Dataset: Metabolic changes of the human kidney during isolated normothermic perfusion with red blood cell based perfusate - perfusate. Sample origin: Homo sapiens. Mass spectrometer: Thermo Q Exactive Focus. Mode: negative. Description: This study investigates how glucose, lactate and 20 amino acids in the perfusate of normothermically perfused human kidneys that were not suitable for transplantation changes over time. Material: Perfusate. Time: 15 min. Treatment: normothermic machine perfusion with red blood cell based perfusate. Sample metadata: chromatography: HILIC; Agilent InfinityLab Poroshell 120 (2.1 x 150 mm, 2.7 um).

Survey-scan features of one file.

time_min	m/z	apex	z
11.39	565.188	1.5e5	-
11.39	110.985	7.8e4	-
11.40	142.979	6.0e4	-
11.40	247.990	3.8e4	-
11.40	125.024	3.1e4	-
11.40	190.036	4.3e4	-
11.42	566.157	3.6e4	-
11.42	504.165	2.8e5	-
11.42	348.103	1.4e5	-
11.42	316.116	1.3e5	1
11.42	296.038	5.2e4	-
11.42	364.055	4.3e4	-
11.42	549.167	3.3e4	-
11.43	95.980	8.2e4	-
11.43	645.187	4.1e4	-
11.43	122.033	3.6e4	-
11.43	210.992	6.0e4	-
11.44	349.098	8.4e4	-
11.44	331.114	3.4e4	-
11.45	287.082	2.9e5	-
11.45	615.174	3.9e4	-
11.45	96.986	3.5e4	-
11.45	551.091	3.1e4	-
11.45	96.976	1.0e5	-
11.45	245.015	4.9e4	-
11.46	140.986	5.1e4	-
11.46	159.078	4.8e4	-
11.46	555.154	7.6e4	-
11.46	403.076	4.6e4	-
11.46	184.994	4.4e4	-
11.46	232.979	4.2e4	-
11.47	427.007	4.6e4	-
11.47	119.070	4.2e4	-
11.48	601.138	1.4e5	1
11.48	168.980	6.5e4	-
11.48	189.004	3.7e4	-
11.48	304.067	3.1e4	-
11.48	196.976	2.9e5	-
11.48	159.030	4.7e4	-
11.48	225.008	4.3e4	-
11.49	96.977	3.8e4	-
11.50	271.093	1.7e5	-
11.50	311.086	7.0e4	-
11.50	576.190	4.2e4	-
11.50	125.900	3.5e4	-
11.50	189.088	5.2e4	-
11.51	202.035	8.9e4	-
11.52	388.084	4.3e4	-
11.53	290.088	1.8e5	-
11.53	386.049	1.3e5	1
11.53	431.016	4.6e4	-
11.53	159.077	4.1e4	-
11.53	210.910	3.8e4	-
11.53	158.993	1.5e5	-
11.53	167.057	1.2e5	-
11.53	192.911	4.0e4	-
11.54	175.024	9.9e4	-
11.55	140.986	6.4e4	-
11.55	196.902	4.2e4	-
11.55	284.919	3.6e4	-
11.55	175.946	3.4e4	-
11.55	168.050	1.1e5	-
11.55	203.019	3.3e4	-
11.56	98.972	1.9e5	-
11.56	195.906	1.2e5	-
11.56	246.950	7.1e4	-
11.56	216.928	6.7e4	-
11.56	270.878	3.7e4	-
11.56	204.015	3.7e4	-
11.56	371.084	3.7e4	-
11.56	272.876	3.7e4	-
11.56	306.083	3.6e4	-
11.56	159.077	3.4e4	-
11.56	254.913	1.9e5	-
11.56	274.872	1.8e5	-
11.56	373.065	1.7e5	1
11.56	162.041	7.4e4	-
11.56	272.826	6.0e4	-
11.56	272.883	4.1e4	-
11.56	252.924	4.0e4	-
11.56	159.965	4.0e4	-
11.56	125.900	3.5e4	-
11.57	176.936	2.3e5	-
11.57	292.923	5.5e4	-
11.57	258.877	4.6e4	-
11.57	314.880	3.5e4	-
11.57	232.998	3.4e4	-
11.58	178.972	2.5e5	-
11.58	178.951	9.9e4	-
11.58	238.918	6.1e4	-
11.58	181.900	5.7e4	-
11.58	288.949	4.5e4	-
11.58	439.086	3.5e4	-
11.58	197.895	1.6e5	1
11.58	389.050	9.1e4	-
11.58	274.824	5.8e4	-
11.58	184.985	5.2e4	-
11.58	198.893	4.0e4	-
11.58	294.993	3.1e4	-
11.59	98.974	7.0e4	-
11.59	140.986	5.0e4	-
11.59	122.025	3.6e4	-
11.59	186.965	3.4e4	-
11.59	178.884	3.2e4	-
11.59	234.933	1.5e5	-
11.59	314.889	1.4e5	-
11.59	314.899	1.2e5	-
11.59	386.039	9.8e4	-
11.59	154.015	3.9e4	-
11.60	123.902	1.0e5	-
11.60	541.053	4.0e4	-
11.60	723.198	3.1e4	-
11.61	256.871	3.7e4	-
11.62	370.910	1.1e5	-
11.62	170.970	4.1e4	-
11.63	115.004	9.8e4	-
11.63	125.900	4.1e4	-
11.63	484.025	5.1e4	-
11.63	78.956	5.1e4	-
11.64	158.962	4.3e4	-
11.65	270.908	1.5e5	-
11.65	274.920	4.0e4	-
11.65	294.915	1.3e5	-
11.66	157.006	6.8e4	-
11.66	560.020	4.6e4	-
11.66	350.750	1.1e5	-
11.66	470.880	6.1e4	-
11.67	76.979	1.1e5	-
11.67	173.743	1.0e5	-
11.67	466.072	8.1e4	-
11.67	751.834	1.3e5	-
11.68	156.892	2.4e5	-
11.68	201.026	2.3e5	-
11.68	394.872	1.0e5	-
11.68	78.956	2.8e5	-
11.68	260.077	1.2e5	-
11.69	199.957	1.8e5	-
11.69	450.845	1.6e5	-
11.69	465.042	1.4e5	-
11.69	276.880	1.3e5	-
11.69	217.003	2.4e5	-
11.69	709.029	9.2e4	-
11.69	324.937	8.4e4	-
11.69	378.952	8.0e4	-
11.70	195.935	2.3e5	-
11.70	118.999	1.2e5	-
11.70	467.047	2.7e5	-
11.70	584.799	1.6e5	-
11.70	79.966	8.5e4	-
11.71	173.282	1.7e5	-
11.71	202.988	1.7e5	-
11.71	564.831	1.7e5	-
11.71	467.861	2.0e5	-
11.71	149.009	1.9e5	-
11.71	839.814	1.5e5	-
11.72	624.860	2.4e5	-
11.72	252.944	1.2e5	-
11.72	585.972	9.7e4	-
11.72	818.785	9.1e4	-
11.72	731.891	2.1e5	-
11.72	663.853	1.3e5	-
11.72	354.927	9.0e4	-
11.73	534.071	2.0e5	-
11.73	357.910	1.7e5	-
11.73	360.949	1.6e5	-
11.73	70.419	1.3e5	-
11.74	554.844	2.9e5	2
11.74	76.979	2.2e5	-
11.75	879.308	2.6e5	2
11.75	626.837	2.2e5	-
11.75	820.371	2.2e5	-
11.75	121.039	2.0e5	-
11.75	642.824	1.9e5	-
11.76	332.084	1.4e5	-
11.76	625.855	2.7e5	-
11.76	548.844	2.3e5	-
11.76	538.858	1.3e5	-
11.77	201.413	1.9e5	-
11.77	802.799	1.7e5	-
11.77	714.818	1.7e5	-
11.77	76.979	2.9e5	-
11.77	643.410	2.8e5	-
11.77	86.975	2.5e5	-
11.77	534.870	2.0e5	-
11.77	117.019	1.1e5	-
11.78	713.836	2.7e5	-
11.78	640.003	1.9e5	-
11.78	93.982	1.5e5	-
11.78	76.978	1.3e5	-
11.79	724.828	2.8e5	-
11.79	353.927	2.2e5	-
11.79	907.852	1.7e5	-
11.79	467.362	1.6e5	-
11.79	663.852	1.0e5	-
11.79	791.827	2.8e5	-
11.79	974.274	1.4e5	-
11.79	564.832	1.4e5	-
11.79	394.873	1.4e5	-
11.80	636.822	1.6e5	-
11.80	284.267	1.2e5	-
11.80	393.877	2.3e5	-
11.80	732.391	1.6e5	-
11.81	176.655	1.9e5	-
11.81	85.029	1.2e5	-
11.81	350.049	1.0e5	-
11.81	173.282	1.9e5	-
11.81	643.325	1.7e5	-
11.81	115.076	1.1e5	-
11.82	813.964	1.9e5	-
11.82	123.022	1.1e5	-
11.82	412.847	1.6e5	-
11.82	450.845	1.5e5	-
11.82	354.928	1.2e5	-
11.82	79.966	1.1e5	-
11.82	329.029	9.8e4	-
11.83	234.975	2.4e5	-
11.83	801.816	1.9e5	-
11.83	467.861	1.4e5	-
11.83	117.004	1.3e5	-
11.84	176.183	1.8e5	-
11.85	394.836	2.2e5	-
11.85	177.040	2.0e5	-
11.85	180.900	1.9e5	-
11.85	751.833	8.4e4	-
11.86	568.840	2.1e5	-
11.86	195.935	2.6e5	-
11.86	403.832	2.2e5	-
11.86	446.028	1.6e5	-
11.87	639.006	2.6e5	1
11.87	570.800	1.7e5	-
11.87	819.872	2.0e5	-
11.87	294.890	1.3e5	-
11.88	889.794	1.2e5	-
11.88	907.851	1.1e5	-
11.88	728.792	6.9e4	-
11.88	320.062	1.2e5	-
11.88	115.076	1.0e5	-
11.89	161.046	1.3e5	-
11.89	111.000	5.9e4	-
11.89	196.914	2.4e5	-
11.89	103.003	1.0e5	-
11.89	313.355	1.0e5	-
11.89	268.938	9.8e4	-
11.90	162.894	1.6e5	-
11.90	88.040	6.4e4	-
11.90	186.929	2.2e5	-
11.90	157.005	7.9e4	-
11.91	272.887	1.8e5	-
11.91	164.011	1.6e5	-
11.91	351.100	2.6e5	-
11.91	348.865	7.4e4	-
11.92	342.938	1.8e5	-
11.92	149.009	1.2e5	-
11.92	171.139	9.8e4	-
11.93	350.741	2.5e5	-
11.93	193.911	1.4e5	-
11.94	111.000	5.6e4	-
11.95	201.026	1.6e5	-
11.95	160.893	9.8e4	-
11.95	96.960	6.2e4	-
11.95	452.845	5.0e4	-
11.95	115.003	6.8e4	-
11.95	140.986	6.7e4	-
11.96	159.894	1.3e5	-
11.96	161.046	8.7e4	-
11.96	157.087	6.7e4	-
11.96	118.999	5.9e4	-
11.96	119.069	5.2e4	-
11.97	156.894	1.9e5	-
11.97	276.880	7.7e4	-
11.97	294.999	7.1e4	-
11.97	907.852	6.3e4	-
11.97	157.005	7.4e4	-
11.97	315.253	4.6e4	-
11.97	312.900	4.2e4	-
11.98	84.009	1.0e5	-
11.98	270.909	1.0e5	-
11.98	360.957	7.9e4	-
11.98	436.885	6.5e4	-
11.98	256.871	5.2e4	-
11.98	300.928	4.9e4	-
11.98	160.893	7.9e4	-
11.98	116.072	6.5e4	-
11.99	351.091	1.5e5	-
11.99	186.930	1.0e5	-
11.99	366.044	5.2e4	-
11.99	902.748	4.2e4	-
11.99	175.006	1.9e5	-
11.99	332.084	1.3e5	-
11.99	124.040	7.5e4	-
11.99	136.991	4.0e4	-
12.00	350.749	1.4e5	-
12.00	171.102	1.2e5	-
12.00	465.041	6.1e4	-
12.00	111.000	5.6e4	-
12.00	131.071	5.1e4	-
12.01	393.857	7.6e4	-
12.01	241.217	7.2e4	-
12.02	176.183	8.9e4	-
12.02	394.872	6.7e4	-
12.02	162.982	6.0e4	-
12.02	329.030	1.3e5	-
12.02	256.871	6.5e4	-
12.02	83.033	3.7e4	-
12.03	194.410	1.1e5	-
12.03	96.977	4.1e4	-
12.03	348.866	3.6e4	-
12.03	284.267	1.3e5	-
12.03	161.046	9.2e4	-
12.03	182.094	7.8e4	-
12.03	173.743	7.6e4	-
12.03	168.980	6.5e4	-
12.03	344.319	5.2e4	-
12.04	307.876	1.7e5	-
12.04	897.782	7.7e4	-
12.04	111.020	5.2e4	-
12.04	809.804	1.0e5	-
12.04	157.087	6.3e4	-
12.04	838.348	4.8e4	-
12.04	123.989	3.6e4	-
12.05	173.282	8.3e4	-
12.05	168.050	7.9e4	-
12.05	545.863	6.6e4	-
12.05	79.957	3.3e4	-
12.05	117.056	3.1e4	-
12.05	315.254	4.5e4	-
12.06	76.979	1.1e5	-
12.06	308.877	5.1e4	-
12.07	174.909	1.4e5	-
12.07	721.824	8.7e4	-
12.07	128.951	5.5e4	-
12.07	160.893	4.9e4	-
12.07	167.057	9.6e4	-
12.07	143.035	4.5e4	-
12.07	134.865	3.6e4	-
12.08	414.980	8.6e4	-
12.08	343.821	6.4e4	-
12.08	281.248	5.2e4	-
12.08	460.861	4.9e4	-
12.08	85.999	3.5e4	-
12.09	149.072	7.2e4	-
12.09	916.762	6.5e4	-
12.09	139.081	4.7e4	-
12.10	740.802	1.7e5	-
12.10	633.843	9.8e4	-
12.10	113.024	3.6e4	-
12.11	566.840	1.4e5	-
12.11	778.757	1.0e5	-
12.11	675.961	8.1e4	-
12.11	652.822	8.0e4	-
12.11	205.160	6.4e4	-
12.11	174.897	2.7e5	-
12.11	76.979	7.8e4	-
12.11	157.087	7.2e4	-
12.11	828.781	6.4e4	-
12.11	173.282	6.1e4	-
12.11	253.032	4.5e4	-
12.11	149.009	3.7e4	-
12.11	534.071	3.7e4	-
12.12	224.096	5.1e4	-
12.12	444.796	4.8e4	-
12.12	79.957	3.8e4	-
12.12	306.875	1.5e5	-
12.12	176.656	6.5e4	-
12.12	147.067	4.7e4	-
12.12	366.044	4.2e4	-
12.12	96.977	3.2e4	-
12.13	351.097	6.8e4	-
12.13	182.094	6.5e4	-
12.13	123.902	1.1e5	-
12.13	143.021	4.1e4	-
12.14	481.988	6.9e4	-
12.14	167.985	3.8e4	-
12.14	343.322	3.6e4	-
12.14	253.217	3.5e4	-
12.15	327.839	6.2e4	-
12.15	671.799	6.2e4	-
12.15	565.843	7.0e4	-
12.15	797.889	6.4e4	-
12.15	350.741	5.5e4	-
12.15	446.027	3.8e4	-
12.15	347.002	3.2e4	-
12.16	74.033	5.0e4	-
12.16	248.973	4.6e4	-
12.16	236.971	3.9e4	-
12.16	140.012	8.2e4	-
12.16	621.930	7.9e4	-
12.16	241.012	5.4e4	-
12.17	273.937	1.4e5	-
12.17	111.947	5.4e4	-
12.17	186.078	5.2e4	-
12.17	145.050	4.6e4	-
12.17	153.992	3.9e4	-
12.17	169.086	3.6e4	-
12.17	288.083	3.5e4	-
12.17	484.026	3.4e4	-
12.17	176.183	5.3e4	-
12.17	119.069	5.3e4	-
12.17	136.991	4.6e4	-
12.18	182.094	6.4e4	-
